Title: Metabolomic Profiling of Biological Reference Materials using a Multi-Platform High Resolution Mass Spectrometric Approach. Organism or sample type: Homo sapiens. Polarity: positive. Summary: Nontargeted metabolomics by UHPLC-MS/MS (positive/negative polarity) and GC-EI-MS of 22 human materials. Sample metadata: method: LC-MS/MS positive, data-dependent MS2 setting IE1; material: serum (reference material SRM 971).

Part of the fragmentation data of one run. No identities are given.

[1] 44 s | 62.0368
59.5212	7
62.0369	100

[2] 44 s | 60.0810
59.9305	2
60.0446	100
60.0527	97
60.0810	61

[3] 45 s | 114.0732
72.0809	4
72.9371	100
73.0468	4
90.9477	63
91.0573	18
108.9583	16

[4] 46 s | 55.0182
51.0233	4
53.0026	40
53.0389	100
55.0182	13

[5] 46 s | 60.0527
54.0058	2
60.0527	100

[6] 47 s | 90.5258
61.0106	4
62.9899	3
65.0387	4
71.9294	7
72.0808	19
72.9372	100
73.0468	23
79.0209	8
81.0003	4

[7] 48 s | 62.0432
54.8939	3
59.5215	10
62.0432	100

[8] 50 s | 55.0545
51.0233	2
53.0025	16
53.0389	40
55.0545	100

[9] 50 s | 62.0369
54.2093	5
58.7208	4
59.5213	5
62.0369	100

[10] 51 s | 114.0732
72.0808	3
72.9371	100
73.0467	3
90.9476	62
91.0573	16
108.9582	18

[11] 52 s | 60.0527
59.9305	3
59.9614	1
60.0446	99
60.0527	100
60.0810	64

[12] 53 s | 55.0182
51.0233	4
53.0026	41
53.0389	100
55.0182	12

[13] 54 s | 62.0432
54.5629	3
59.5214	5
62.0432	100

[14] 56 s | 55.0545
51.0234	1
53.0026	18
53.0390	35
55.0546	100

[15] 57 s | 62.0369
59.5213	16
62.0369	100

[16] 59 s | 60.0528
59.9305	1
60.0447	94
60.0528	100
60.0810	58

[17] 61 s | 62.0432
56.3575	3
56.3724	3
59.5213	3
62.0432	100

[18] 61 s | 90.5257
61.0106	3
65.0388	4
71.9294	8
72.0808	12
72.9372	100
73.0468	17
79.0212	5
81.0003	3

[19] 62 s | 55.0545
51.0234	1
53.0025	17
53.0389	36
55.0545	100

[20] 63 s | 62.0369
58.9979	5
59.5214	7
62.0369	100

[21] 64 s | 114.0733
72.0808	3
72.9371	100
73.0468	3
90.9477	62
91.0573	15
108.9583	17

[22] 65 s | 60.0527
54.0058	1
60.0528	100

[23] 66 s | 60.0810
54.0059	2
60.0810	100

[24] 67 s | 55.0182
51.0233	5
53.0026	42
53.0390	100
55.0182	15

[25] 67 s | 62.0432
55.0368	3
59.5213	4
62.0432	100

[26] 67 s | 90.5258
62.9898	3
65.0388	4
71.9293	7
72.0807	12
72.9371	100
73.0467	18
79.0210	4
81.0003	4

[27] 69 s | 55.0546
51.0233	2
53.0026	16
53.0389	38
55.0545	100

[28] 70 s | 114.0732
72.9371	100
90.9476	63
91.0573	14
108.9583	16

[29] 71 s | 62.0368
58.9981	7
59.5213	36
62.0369	100

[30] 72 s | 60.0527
58.9328	2
59.9305	2
59.9612	10
60.0446	93
60.0527	100
60.0810	63

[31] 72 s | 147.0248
55.9347	12
86.9927	15
105.0033	57
106.0038	10
119.0300	86
123.0138	19
128.9507	57
129.0208	48
137.0406	71
147.0245	100

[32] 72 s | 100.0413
57.9351	4
58.9980	100
77.0083	99
82.0137	67
95.0189	26

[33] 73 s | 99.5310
56.9651	15
57.9351	8
58.9536	3
58.9980	100
77.0083	64
82.0137	90
95.0189	13
97.0078	6

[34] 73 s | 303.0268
200.9720	5
206.9290	4
218.9837	48
224.9395	6
233.0106	44
242.9944	7
260.9773	5
261.0052	100
261.0264	3
274.9413	7

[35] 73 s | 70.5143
56.9651	100
58.5048	4
58.9981	15
59.5213	68
67.5100	24
68.5265	30

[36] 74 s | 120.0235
60.9866	3
78.9970	11
97.0076	70
102.0131	4
102.0218	17
120.0236	100

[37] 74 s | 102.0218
60.0446	5
60.9867	4
60.9956	26
78.9970	13
79.0059	24
84.0113	11
87.0678	6
97.0076	100
102.0219	93

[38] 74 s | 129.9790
70.9797	17
84.0113	18
88.9902	41
97.0075	70
102.0219	96
107.0008	100
112.0061	10
120.0234	16
120.0323	47
125.0112	26

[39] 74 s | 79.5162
56.9651	100
58.5048	5
67.5099	19
68.5265	4
71.0292	3
76.5152	23
77.0127	3

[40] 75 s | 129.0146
69.9829	18
83.0143	17
86.9927	13
87.9933	43
100.0242	11
101.0251	97
105.0032	30
106.0040	100
119.0367	42
124.0146	26

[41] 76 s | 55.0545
51.0233	1
53.0026	18
53.0389	40
55.0546	100

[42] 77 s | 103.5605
56.9650	32
71.9519	7
84.9596	100
85.9629	4

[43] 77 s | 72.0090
55.0546	45
57.0575	15
59.5213	14
59.9989	16
60.0216	47
60.5201	100
60.9579	20
60.9955	28
69.0269	39
69.5252	66

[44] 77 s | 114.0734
72.0808	6
72.9371	100
73.0468	6
90.9476	64
91.0573	24
108.9582	18

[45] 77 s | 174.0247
84.9595	55
97.0076	46
128.0191	95
132.0805	43
151.0546	100

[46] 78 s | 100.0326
58.9980	100
77.0083	66
82.0137	95
95.0189	12

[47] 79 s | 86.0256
56.9651	100
71.9519	20
77.0127	7

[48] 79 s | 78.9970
56.9651	100
58.5048	4
67.5100	21
76.5152	21
78.9971	5

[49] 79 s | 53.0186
50.0155	30
51.0233	100

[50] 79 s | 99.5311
56.9650	13
57.9350	4
58.9980	87
77.0083	49
82.0137	100
95.0188	8
97.0075	6

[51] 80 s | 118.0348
60.9866	5
60.9955	4
78.9970	13
79.0058	4
84.0113	4
97.0076	100
102.0218	42

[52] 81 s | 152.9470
88.9901	10
97.0074	7
99.0033	10
102.0217	42
107.0009	25
112.0060	9
120.0321	19
130.0167	100
134.9958	5
148.0267	26

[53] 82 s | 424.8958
90.9766	73
220.9343	100
288.9216	56

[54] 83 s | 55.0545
51.0234	2
53.0026	16
53.0389	37
55.0545	100

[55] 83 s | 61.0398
56.9651	2
61.0399	100

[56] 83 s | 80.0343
53.0025	11
56.9650	63
58.9611	14
58.9981	14
60.0218	4
71.0291	100
77.0082	9
77.0128	7
77.0169	7
80.0343	53

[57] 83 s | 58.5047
56.9651	100

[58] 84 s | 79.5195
56.9650	100
59.5213	4
67.5100	20
71.0291	9
76.5151	20

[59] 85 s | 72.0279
55.0546	100
57.0575	27
59.5214	13
59.9989	13
60.0216	45
60.5201	80
60.9956	24
69.0268	22
69.5252	55
72.0279	63

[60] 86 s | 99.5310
50.9160	7
56.9650	24
58.9536	57
58.9980	100
77.0084	84
80.9478	9
82.0136	65
88.0230	14
95.0188	27
97.0079	20

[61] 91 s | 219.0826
62.9820	5
80.9479	2
82.9448	75
86.9929	3
90.9766	25
159.0504	42
177.0611	17
202.0559	3
219.0827	100

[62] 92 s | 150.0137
62.9819	56
90.9034	4
120.0031	100
150.0138	75

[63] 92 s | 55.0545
51.0233	2
53.0026	15
53.0389	39
55.0546	100

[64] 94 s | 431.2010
98.9841	5
104.1071	5
175.1189	21
184.0737	4
224.0680	22
257.0894	100

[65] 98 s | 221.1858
104.1070	100
203.0525	82

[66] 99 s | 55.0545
53.0026	18
53.0390	36
55.0546	100

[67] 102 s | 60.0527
54.0060	1
60.0528	100

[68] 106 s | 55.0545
51.0233	2
53.0026	15
53.0389	36
55.0545	100

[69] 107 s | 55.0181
51.0232	5
53.0026	45
53.0389	100
55.0182	22

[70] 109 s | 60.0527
54.0059	1
58.0373	1
60.0528	100

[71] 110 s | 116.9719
57.9351	7
69.0336	4
70.0652	28
71.0685	100
116.9722	8

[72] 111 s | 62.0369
55.5480	2
60.2192	2
62.0369	100

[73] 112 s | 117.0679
70.0652	27
71.0685	100

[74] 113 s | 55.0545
53.0025	17
53.0389	37
55.0545	100

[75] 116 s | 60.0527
54.0060	1
60.0528	100

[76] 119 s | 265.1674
69.0336	6
122.0730	100
218.9950	5
237.0053	35

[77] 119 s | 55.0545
51.0233	1
53.0025	15
53.0389	34
55.0546	100

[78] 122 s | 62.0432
62.0321	18
62.0369	72
62.0432	100

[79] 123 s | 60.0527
54.0058	1
60.0527	100

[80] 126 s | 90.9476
72.9371	100
73.0468	19
79.0210	6
81.0003	4
90.9477	63

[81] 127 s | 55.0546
51.0233	2
53.0026	16
53.0138	2
53.0390	37
55.0546	100

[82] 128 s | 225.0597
66.8927	6
79.0284	5
93.9202	7
208.9485	8
209.0288	10
225.0618	100

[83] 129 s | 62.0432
62.0321	23
62.0369	63
62.0433	100

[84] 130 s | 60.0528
54.0057	1
60.0527	100

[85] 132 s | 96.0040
51.9952	100
52.9923	25
53.9923	4
78.9774	6
96.0041	69

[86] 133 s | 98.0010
53.9922	100
54.9893	24
56.9425	14
70.0652	6
72.9371	22
80.9744	4
90.9478	11
98.0012	65

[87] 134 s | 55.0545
51.0235	1
53.0026	16
53.0138	2
53.0389	37
55.0546	100

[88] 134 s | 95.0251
51.9952	100
60.0321	5
77.9741	11

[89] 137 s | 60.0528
54.0058	1
60.0528	100

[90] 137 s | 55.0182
51.0234	4
53.0025	42
53.0389	100
55.0182	27

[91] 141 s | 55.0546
51.0233	1
53.0026	14
53.0390	36
55.0546	100

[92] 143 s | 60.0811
54.0058	2
60.0810	100

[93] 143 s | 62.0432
61.9794	6
62.0322	19
62.0369	66
62.0432	100

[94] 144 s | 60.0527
54.0059	1
60.0527	100

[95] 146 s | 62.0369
60.9779	2
61.9795	5
62.0321	25
62.0369	61
62.0433	100

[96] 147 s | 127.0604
68.0496	10
85.0760	100
110.0713	49

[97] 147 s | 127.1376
68.0496	10
85.0760	100
110.0713	46

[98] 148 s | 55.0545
51.0234	2
53.0026	17
53.0389	37
55.0546	100

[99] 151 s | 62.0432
51.6779	2
62.0433	100

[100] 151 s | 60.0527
54.0059	1
60.0528	100
